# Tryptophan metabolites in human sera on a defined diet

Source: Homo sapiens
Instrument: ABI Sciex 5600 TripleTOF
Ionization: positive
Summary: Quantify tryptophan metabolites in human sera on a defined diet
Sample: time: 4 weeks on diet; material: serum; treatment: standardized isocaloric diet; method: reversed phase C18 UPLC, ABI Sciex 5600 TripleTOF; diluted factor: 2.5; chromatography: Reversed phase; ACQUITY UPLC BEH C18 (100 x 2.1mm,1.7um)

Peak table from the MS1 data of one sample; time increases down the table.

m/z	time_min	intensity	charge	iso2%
221.178	18.13	7.6e1	-	-
195.142	18.13	7.0e1	-	-
417.421	18.13	4.5e1	-	-
213.133	18.13	4.3e1	-	-
213.168	18.13	4.2e1	-	-
383.834	18.17	1.2e2	-	-
396.373	18.17	8.4e1	-	-
171.117	18.17	7.2e1	-	-
239.115	18.17	6.4e1	-	-
157.100	18.17	3.7e1	-	-
342.242	18.21	3.8e2	-	-
390.820	18.21	2.6e2	-	-
381.296	18.21	1.9e2	1	-
496.480	18.21	1.8e2	-	-
401.810	18.21	1.2e2	-	-
315.211	18.21	1.0e2	-	-
301.272	18.21	8.5e1	-	-
406.797	18.21	7.6e1	-	-
296.292	18.21	5.0e1	-	-
415.409	18.21	4.0e1	-	-
221.210	18.21	3.8e1	-	-
253.133	18.21	3.7e1	-	-
353.340	18.25	5.9e2	2	-
108.090	18.25	3.3e2	-	-
457.404	18.25	2.7e2	-	-
308.330	18.25	2.4e2	-	-
136.124	18.25	1.6e2	-	-
341.134	18.25	1.3e2	-	-
349.221	18.25	1.1e2	-	-
378.793	18.25	8.7e1	-	-
99.977	18.25	5.5e1	-	-
380.297	18.29	4.1e2	-	-
367.375	18.29	3.3e2	-	-
400.814	18.29	3.2e2	2	-
256.291	18.29	2.3e2	-	-
322.800	18.29	1.9e2	-	-
315.291	18.29	1.9e2	-	-
442.354	18.29	1.8e2	-	-
379.298	18.29	1.7e2	-	-
443.384	18.29	1.7e2	-	-
453.412	18.29	1.7e2	-	-
299.293	18.29	1.5e2	-	-
455.405	18.29	1.5e2	-	-
403.405	18.29	1.4e2	-	-
342.319	18.29	1.3e2	-	-
363.819	18.29	1.3e2	-	-
236.263	18.29	1.2e2	-	-
363.321	18.29	1.2e2	-	-
283.291	18.29	1.2e2	-	-
370.853	18.29	1.1e2	-	-
355.147	18.29	1.1e2	-	-
408.795	18.29	9.4e1	-	-
188.073	18.29	8.5e1	-	-
352.333	18.32	3.9e2	2	-
372.313	18.32	1.7e2	-	-
150.142	18.32	1.6e2	-	-
351.341	18.32	6.7e1	-	-
429.341	18.32	4.1e1	-	-
102.100	18.32	3.9e1	-	-
381.416	18.36	9.2e1	-	-
322.301	18.40	4.2e2	-	-
357.341	18.44	8.4e2	1	-
339.329	18.44	3.2e2	-	-
367.380	18.44	2.6e2	-	-
385.386	18.44	2.4e2	-	-
155.121	18.44	1.7e2	-	-
221.213	18.44	1.6e2	-	-
324.362	18.44	1.4e2	-	-
429.363	18.44	1.1e2	-	-
391.400	18.44	1.0e2	-	-
469.419	18.44	9.6e1	-	-
151.163	18.44	7.6e1	-	-
436.388	18.44	5.0e1	-	-
225.209	18.48	8.1e2	-	-
337.206	18.48	7.9e2	1	48
211.191	18.48	7.7e2	1	-
179.160	18.48	6.7e2	-	-
197.173	18.48	6.6e2	-	-
193.178	18.48	6.3e2	-	-
185.172	18.48	6.2e2	-	-
207.196	18.48	6.1e2	-	-
325.248	18.48	5.8e2	-	-
183.156	18.48	4.9e2	-	-
125.143	18.48	4.7e2	-	-
111.127	18.48	4.3e2	-	-
165.143	18.48	4.2e2	-	-
139.161	18.48	4.0e2	-	-
169.139	18.48	4.0e2	-	-
171.155	18.48	3.9e2	-	-
199.190	18.48	3.9e2	-	-
319.232	18.48	3.7e2	-	-
97.109	18.48	3.5e2	-	-
167.159	18.48	3.5e2	-	-
153.179	18.48	3.4e2	-	-
221.250	18.48	3.3e2	-	-
175.165	18.48	3.2e2	-	-
189.183	18.48	3.1e2	-	-
157.137	18.48	3.1e2	-	-
161.148	18.48	2.9e2	-	-
163.164	18.48	2.8e2	-	-
181.177	18.48	2.7e2	-	-
149.146	18.48	2.5e2	-	-
147.130	18.48	2.3e2	-	-
179.197	18.48	2.2e2	-	-
153.142	18.48	2.2e2	-	-
151.125	18.48	2.1e2	-	-
109.110	18.48	2.1e2	-	-
135.129	18.48	2.0e2	-	-
95.093	18.48	1.9e2	-	-
143.119	18.48	1.8e2	-	-
139.124	18.48	1.8e2	-	-
393.243	18.48	1.6e2	-	-
83.092	18.48	1.6e2	-	-
165.180	18.48	1.6e2	-	-
91.062	18.48	1.6e2	-	-
133.113	18.48	1.6e2	-	-
203.201	18.48	1.3e2	-	-
129.103	18.48	1.2e2	-	-
121.111	18.48	1.2e2	-	-
123.127	18.48	1.2e2	-	-
137.145	18.48	1.1e2	-	-
119.096	18.48	1.1e2	-	-
81.075	18.48	1.1e2	-	-
137.108	18.48	9.4e1	-	-
383.835	18.48	9.3e1	-	-
105.079	18.48	8.0e1	-	-
350.292	18.48	7.7e1	-	-
141.104	18.48	7.2e1	-	-
177.181	18.48	6.8e1	-	-
111.090	18.48	6.3e1	-	-
115.085	18.48	6.0e1	-	-
93.076	18.48	5.3e1	-	-
405.816	18.48	4.7e1	-	-
441.350	18.52	3.8e2	-	-
447.390	18.52	2.8e2	-	-
279.262	18.52	2.8e2	-	-
338.379	18.52	2.3e2	1	-
185.096	18.52	2.3e2	-	-
265.300	18.52	1.9e2	-	-
465.401	18.52	1.9e2	-	-
239.263	18.52	1.6e2	-	-
236.193	18.52	1.5e2	-	-
315.793	18.52	1.4e2	-	-
354.346	18.52	1.2e2	-	-
352.209	18.52	1.2e2	-	-
178.178	18.52	8.3e1	-	-
342.739	18.52	7.7e1	-	-
410.810	18.52	7.0e1	-	-
138.142	18.52	4.1e1	-	-
430.365	18.55	7.9e1	-	-
373.309	18.55	7.2e1	-	-
368.380	18.55	7.0e1	-	-
280.291	18.55	6.3e1	-	-
266.204	18.55	4.1e1	-	-
436.405	18.59	7.0e1	-	-
406.298	18.63	8.4e1	-	-
351.349	18.63	7.8e1	-	-
96.968	18.63	3.8e1	-	-
489.415	18.67	1.8e2	-	-
467.427	18.67	1.6e2	-	-
496.395	18.67	1.2e2	-	-
355.327	18.67	8.5e1	-	-
488.420	18.67	7.5e1	-	-
401.388	18.67	6.5e1	-	-
280.296	18.67	5.3e1	-	-
308.329	18.71	2.4e2	-	-
293.243	18.71	7.3e1	-	-
408.793	18.71	6.0e1	-	-
310.344	18.71	5.0e1	-	-
267.152	18.71	3.5e1	-	-
495.463	18.75	2.7e2	1	-
451.430	18.75	1.6e2	-	-
366.414	18.75	1.5e2	-	-
473.402	18.75	1.3e2	-	-
341.308	18.75	1.0e2	-	-
461.381	18.75	9.6e1	-	-
377.354	18.75	8.7e1	-	-
283.207	18.75	6.1e1	-	-
264.269	18.78	1.2e2	-	-
220.135	18.78	1.2e2	-	-
164.160	18.78	8.5e1	-	-
401.313	18.78	7.6e1	-	-
352.330	18.78	7.3e1	-	-
109.092	18.78	4.6e1	-	-
284.324	18.78	3.9e1	-	-
359.335	18.82	7.6e1	-	-
251.228	18.86	1.8e2	-	-
282.283	18.86	1.4e2	-	-
431.404	18.90	1.4e2	-	-
395.377	18.90	1.2e2	-	-
445.419	18.90	1.1e2	-	-
402.312	18.90	1.1e2	-	-
429.375	18.90	1.1e2	-	-
297.312	18.90	1.0e2	-	-
469.421	18.90	9.9e1	-	-
391.406	18.90	9.8e1	-	-
311.182	18.90	8.3e1	-	-
295.260	18.90	7.1e1	-	-
367.418	18.90	6.7e1	-	-
193.142	18.90	6.7e1	-	-
309.238	18.90	6.4e1	-	-
293.207	18.90	6.0e1	-	-
169.139	18.90	4.2e1	-	-
437.408	18.94	1.4e2	-	-
313.180	18.94	1.3e2	-	-
315.212	18.94	9.8e1	-	-
370.355	18.94	9.1e1	-	-
283.293	18.94	7.0e1	-	-
403.826	18.98	3.2e2	-	-
350.335	18.98	3.2e2	-	-
449.414	18.98	2.8e2	1	-
300.179	18.98	2.5e2	-	-
379.289	18.98	2.4e2	-	-
357.844	18.98	2.2e2	-	-
386.808	18.98	2.0e2	2	-
195.122	18.98	1.9e2	-	-
490.417	18.98	1.7e2	-	-
436.393	18.98	1.6e2	-	-
299.326	18.98	1.5e2	-	-
265.279	18.98	1.5e2	-	-
405.820	18.98	1.3e2	-	-
367.860	18.98	1.2e2	-	-
273.197	18.98	1.2e2	-	-
223.190	18.98	1.1e2	-	-
341.342	18.98	1.1e2	-	-
417.821	18.98	1.0e2	-	-
397.379	18.98	9.6e1	-	-
279.300	18.98	9.3e1	-	-
401.814	18.98	9.3e1	-	-
396.375	18.98	8.7e1	-	-
229.168	18.98	8.5e1	-	-
221.176	18.98	8.3e1	-	-
428.840	18.98	7.7e1	-	-
405.418	18.98	7.7e1	-	-
417.336	18.98	7.0e1	-	-
81.527	18.98	5.9e1	-	-
158.169	18.98	5.9e1	-	-
67.033	19.01	4.7e2	-	-
303.251	19.01	1.3e2	-	-
463.394	19.01	1.1e2	-	-
397.421	19.01	9.5e1	-	-
185.133	19.01	9.4e1	-	-
199.114	19.01	8.9e1	-	-
365.180	19.01	6.8e1	-	-
399.347	19.01	6.5e1	-	-
179.125	19.01	5.5e1	-	-
280.190	19.01	5.0e1	-	-
88.119	19.01	4.6e1	-	-
341.198	19.01	3.7e1	-	-
229.221	19.05	1.4e2	-	-
489.410	19.05	8.7e1	-	-
214.201	19.05	7.4e1	-	-
442.352	19.05	7.2e1	-	-
270.308	19.05	6.7e1	-	-
351.325	19.09	2.9e2	2	-
52.021	19.09	2.6e2	-	-
55.045	19.09	2.5e2	-	-
208.192	19.09	2.1e2	-	-
266.202	19.09	2.0e2	-	-
316.253	19.09	7.5e1	-	-
414.815	19.09	7.3e1	-	-
107.094	19.09	6.0e1	-	-
370.853	19.09	5.3e1	-	-
92.044	19.09	5.1e1	-	-
157.099	19.09	4.6e1	-	-
217.128	19.13	4.2e2	1	-
250.205	19.13	3.9e2	-	-
209.176	19.13	3.8e2	-	-
198.206	19.13	3.7e2	-	-
356.336	19.13	3.6e2	-	-
296.328	19.13	3.6e2	-	-
191.163	19.13	3.5e2	-	-
390.816	19.13	3.5e2	-	-
211.191	19.13	3.4e2	-	-
244.217	19.13	3.2e2	-	-
279.263	19.13	3.1e2	-	-
300.182	19.13	2.3e2	-	-
219.197	19.13	2.3e2	-	-
377.783	19.13	2.1e2	-	-
175.166	19.13	2.0e2	-	-
153.105	19.13	2.0e2	-	-
262.282	19.13	1.8e2	-	-
173.149	19.13	1.8e2	-	-
163.165	19.13	1.6e2	-	-
436.830	19.13	1.5e2	-	-
362.813	19.13	1.5e2	-	-
135.129	19.13	1.5e2	-	-
402.815	19.13	1.4e2	-	-
368.354	19.13	1.4e2	-	-
223.193	19.13	1.3e2	-	-
373.310	19.13	1.3e2	-	-
385.325	19.13	1.2e2	-	-
384.367	19.13	1.2e2	-	-
329.308	19.13	1.1e2	-	-
257.201	19.13	1.1e2	-	-
321.247	19.13	1.1e2	-	-
197.136	19.13	1.1e2	-	-
339.221	19.13	1.0e2	-	-
429.296	19.13	1.0e2	-	-
327.115	19.13	1.0e2	-	-
372.791	19.13	9.3e1	-	-
415.824	19.13	9.2e1	-	-
189.181	19.13	8.1e1	-	-
123.092	19.13	6.9e1	-	-
123.127	19.13	5.3e1	-	-
181.175	19.13	4.6e1	-	-
357.343	19.17	4.4e2	-	-
410.813	19.17	4.3e2	-	-
53.016	19.17	3.4e2	-	-
404.327	19.17	2.4e2	2	-
167.086	19.17	1.8e2	-	-
193.180	19.17	1.5e2	-	-
165.107	19.17	1.5e2	-	-
56.015	19.17	5.5e1	-	-
167.124	19.17	4.8e1	-	-
391.824	19.21	8.7e2	-	-
319.232	19.21	7.0e2	-	-
335.165	19.21	6.5e2	-	-
423.822	19.21	6.3e2	2	-
305.191	19.21	5.1e2	1	-
126.972	19.21	5.0e2	-	-
84.966	19.21	4.7e2	-	-
124.098	19.21	4.4e2	-	-
430.431	19.21	4.2e2	-	-
367.377	19.21	3.7e2	-	-
380.285	19.21	2.9e2	-	-
220.204	19.21	2.9e2	-	-
236.195	19.21	2.7e2	-	-
114.101	19.21	2.6e2	-	-
144.010	19.21	2.6e2	-	-
215.150	19.21	2.4e2	-	-
372.364	19.21	2.1e2	-	-
139.124	19.21	2.1e2	-	-
349.223	19.21	2.1e2	-	-
383.343	19.21	2.0e2	-	-
173.096	19.21	2.0e2	-	-
350.837	19.21	1.9e2	-	-
345.245	19.21	1.9e2	-	-
341.228	19.21	1.9e2	-	-
279.124	19.21	1.9e2	-	-
256.289	19.21	1.8e2	-	-
341.134	19.21	1.8e2	-	-
97.962	19.21	1.8e2	-	-
125.998	19.21	1.8e2	-	-
234.118	19.21	1.7e2	-	-
367.343	19.21	1.7e2	-	-
261.160	19.21	1.7e2	-	-
140.082	19.21	1.7e2	-	-
81.075	19.21	1.4e2	-	-
167.051	19.21	1.3e2	-	-
182.981	19.21	1.3e2	-	-
125.105	19.21	1.2e2	-	-
280.293	19.21	1.1e2	-	-
178.140	19.21	9.9e1	-	-
129.067	19.21	9.3e1	-	-
221.139	19.21	8.8e1	-	-
125.975	19.21	6.7e1	-	-
97.072	19.21	6.6e1	-	-
150.042	19.21	5.4e1	-	-
241.278	19.28	1.3e2	-	-
237.133	19.28	1.1e2	-	-
255.259	19.28	1.1e2	-	-
301.175	19.28	1.0e2	-	-
194.137	19.28	1.0e2	-	-
165.143	19.28	6.1e1	-	-
204.159	19.28	4.2e1	-	-
336.172	19.32	6.3e1	-	-
137.977	19.32	6.0e1	-	-
154.983	19.32	5.2e1	-	-
143.121	19.40	3.5e1	-	-
106.013	19.40	2.9e1	-	-
192.960	19.47	5.9e1	-	-
197.105	19.47	4.6e1	-	-
91.020	19.47	3.5e1	-	-
95.056	19.47	2.9e1	-	-
97.036	19.47	2.6e1	-	-
132.015	19.55	2.2e2	-	-
126.981	19.55	1.5e2	-	-
107.093	19.55	2.5e1	-	-
120.093	19.55	2.4e1	-	-
138.986	19.59	1.1e2	-	-
135.128	19.59	5.4e1	-	-
133.039	19.59	5.3e1	-	-
60.990	19.63	1.0e2	-	-
88.082	19.63	2.1e1	-	-
88.988	19.70	4.2e1	-	-
239.115	19.74	1.7e2	-	-
195.143	19.74	1.3e2	-	-
162.012	19.74	1.2e2	-	-
155.017	19.74	1.0e2	-	-
125.976	19.74	7.5e1	-	-
109.075	19.74	4.7e1	-	-
148.990	19.74	4.1e1	-	-
131.963	19.74	3.8e1	-	-
125.998	19.82	2.8e2	-	-
180.007	19.82	2.4e2	-	-
188.073	19.82	2.3e2	-	-
129.082	19.90	7.3e2	-	-
275.921	19.90	7.1e2	-	-
391.331	19.90	6.4e2	-	-
131.942	19.90	4.6e2	-	-
205.107	19.90	4.6e2	-	-
371.143	19.90	4.1e2	-	-
102.098	19.90	3.8e2	-	-
143.946	19.90	2.9e2	-	-
108.091	19.90	2.2e2	-	-
188.956	19.90	2.2e2	-	-
155.097	19.90	2.0e2	-	-
94.073	19.90	1.6e2	-	-
